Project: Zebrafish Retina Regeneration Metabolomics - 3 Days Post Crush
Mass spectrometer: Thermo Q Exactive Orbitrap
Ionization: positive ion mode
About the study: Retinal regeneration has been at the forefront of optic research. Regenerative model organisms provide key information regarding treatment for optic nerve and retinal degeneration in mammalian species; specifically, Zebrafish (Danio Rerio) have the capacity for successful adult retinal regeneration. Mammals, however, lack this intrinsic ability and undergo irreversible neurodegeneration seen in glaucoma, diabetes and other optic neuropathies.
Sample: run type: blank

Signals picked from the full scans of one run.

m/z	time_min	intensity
199.132	0.67	4.2e4
174.084	0.67	3.9e4
225.148	0.67	3.4e4
109.065	0.69	4.5e4
200.201	0.69	4.2e4
240.131	0.69	4.0e4
150.091	0.69	3.8e4
332.279	0.69	3.6e4
179.143	0.69	3.6e4
213.149	0.69	3.6e4
258.279	0.69	2.9e4
113.964	0.69	2.9e4
244.227	0.69	2.8e4
210.133	0.71	5.1e4
357.147	0.71	2.7e4
200.164	0.73	5.1e4
205.159	0.73	3.3e4
255.063	0.73	3.0e4
214.180	0.73	2.8e4
158.118	0.74	4.7e4
186.149	0.74	4.3e4
217.113	0.74	4.0e4
124.076	0.76	2.9e4
227.164	0.78	3.9e4
371.163	0.78	3.0e4
252.189	0.78	2.9e4
251.200	0.80	3.9e4
199.101	0.80	3.7e4
215.127	0.80	3.4e4
106.065	0.80	3.1e4
149.096	0.80	2.9e4
266.172	0.81	4.1e4
283.224	0.81	3.6e4
289.256	0.81	3.3e4
126.111	0.81	3.1e4
177.127	0.81	3.1e4
199.133	0.83	4.4e4
216.159	0.85	4.1e4
145.170	0.85	3.8e4
152.071	0.85	3.0e4
330.264	0.87	3.1e4
371.315	0.87	3.0e4
122.060	0.88	3.6e4
244.227	0.90	3.1e4
97.102	0.90	2.7e4
143.070	0.92	3.2e4
202.144	0.92	3.1e4
245.138	0.94	4.9e4
213.112	0.94	3.4e4
165.925	0.97	4.0e4
258.279	0.97	3.7e4
164.930	0.99	4.1e4
182.154	0.99	3.8e4
187.133	0.99	3.3e4
111.056	1.01	4.5e4
316.284	1.01	4.1e4
130.050	1.01	3.3e4
131.082	1.01	3.2e4
299.162	1.01	3.2e4
236.998	1.01	3.1e4
159.101	1.01	2.4e4
361.365	1.02	4.7e4
138.906	1.02	4.3e4
196.865	1.02	3.9e4
274.274	1.02	3.7e4
75.045	1.02	3.5e4
107.049	1.02	3.5e4
121.040	1.02	3.2e4
115.123	1.02	3.1e4
130.123	1.02	3.1e4
117.139	1.02	3.1e4
198.862	1.02	3.0e4
98.072	1.02	2.9e4
272.258	1.04	3.9e4
124.076	1.04	3.2e4
143.959	1.06	3.3e4
430.389	1.08	3.8e4
190.902	1.08	2.7e4
174.083	1.09	4.5e4
123.044	1.11	2.8e4
205.159	1.13	3.4e4
70.066	1.13	3.4e4
257.222	1.13	2.9e4
75.056	1.14	4.1e4
208.170	1.14	2.8e4
81.018	1.16	5.3e4
174.084	1.18	4.8e4
183.080	1.18	3.8e4
215.126	1.18	2.8e4
308.279	1.20	3.0e4
165.925	1.20	2.7e4
121.040	1.21	4.0e4
299.258	1.21	3.2e4
200.201	1.23	3.4e4
332.279	1.23	2.7e4
87.056	1.25	4.1e4
285.298	1.25	3.5e4
357.147	1.25	3.4e4
190.159	1.25	3.3e4
175.096	1.27	3.4e4
